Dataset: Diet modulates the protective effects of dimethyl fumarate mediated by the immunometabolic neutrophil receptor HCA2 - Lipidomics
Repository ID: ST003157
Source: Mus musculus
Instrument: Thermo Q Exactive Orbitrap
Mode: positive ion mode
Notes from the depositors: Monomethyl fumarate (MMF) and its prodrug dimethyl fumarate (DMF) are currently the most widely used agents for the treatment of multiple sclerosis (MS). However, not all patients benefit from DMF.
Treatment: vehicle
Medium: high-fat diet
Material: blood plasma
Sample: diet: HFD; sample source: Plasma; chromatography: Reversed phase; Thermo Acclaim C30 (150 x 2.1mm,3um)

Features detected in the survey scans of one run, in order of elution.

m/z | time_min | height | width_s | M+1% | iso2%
822.636 | 14.37 | 5.3e6 | 20 | 55 | -
828.692 | 14.37 | 8.7e5 | 11 | 48 | -
666.639 | 14.37 | 8.5e5 | 11 | 53 | -
936.703 | 14.37 | 6.0e5 | 12 | 60 | -
1181.825 | 14.37 | 4.5e5 | 14 | 64 | -
832.698 | 14.37 | 3.0e5 | 16 | - | -
648.628 | 14.37 | 2.6e5 | 8 | - | -
690.507 | 14.37 | 2.1e5 | 81 | 50 | -
920.710 | 14.37 | 1.9e5 | 12 | - | -
712.488 | 14.37 | 1.8e5 | 78 | - | -
641.586 | 14.42 | 3.4e6 | 21 | 44 | 11
826.569 | 14.42 | 1.6e6 | 14 | 45 | -
663.453 | 14.42 | 1.0e6 | 29 | 51 | 11
844.618 | 14.42 | 7.0e5 | 17 | 46 | -
894.557 | 14.42 | 6.4e5 | 14 | 55 | -
1099.902 | 14.42 | 4.3e5 | 16 | 89 | 37
685.550 | 14.42 | 3.7e5 | 82 | 49 | -
401.341 | 14.42 | 3.1e5 | 12 | - | -
1030.531 | 14.42 | 2.9e5 | 10 | - | -
832.620 | 14.42 | 2.9e5 | 16 | 80 | -
1098.518 | 14.42 | 2.4e5 | 14 | 57 | -
569.432 | 14.46 | 9.1e6 | 14 | 39 | 8
531.477 | 14.46 | 8.2e6 | 14 | 40 | 8
1078.973 | 14.46 | 7.3e6 | 14 | 76 | 30
1083.928 | 14.46 | 4.7e6 | 14 | 79 | 32
591.495 | 14.46 | 2.4e6 | 14 | 40 | 8
535.472 | 14.46 | 9.9e5 | 14 | 32 | -
962.720 | 14.46 | 8.8e5 | 14 | 64 | -
492.441 | 14.46 | 6.7e5 | 14 | - | -
756.590 | 14.46 | 6.7e5 | 14 | 42 | -
479.409 | 14.46 | 6.3e5 | 14 | 34 | -
549.471 | 14.46 | 5.4e5 | 12 | - | -
962.544 | 14.46 | 4.9e5 | 14 | 38 | -
704.557 | 14.46 | 4.5e5 | 14 | 40 | -
744.590 | 14.46 | 4.2e5 | 12 | 44 | -
1121.965 | 14.46 | 3.5e5 | 12 | 103 | -
589.530 | 14.46 | 2.4e5 | 14 | - | -
748.621 | 14.51 | 4.5e6 | 30 | 48 | 12
821.650 | 14.51 | 3.7e6 | 22 | - | -
576.535 | 14.51 | 1.4e6 | 18 | - | -
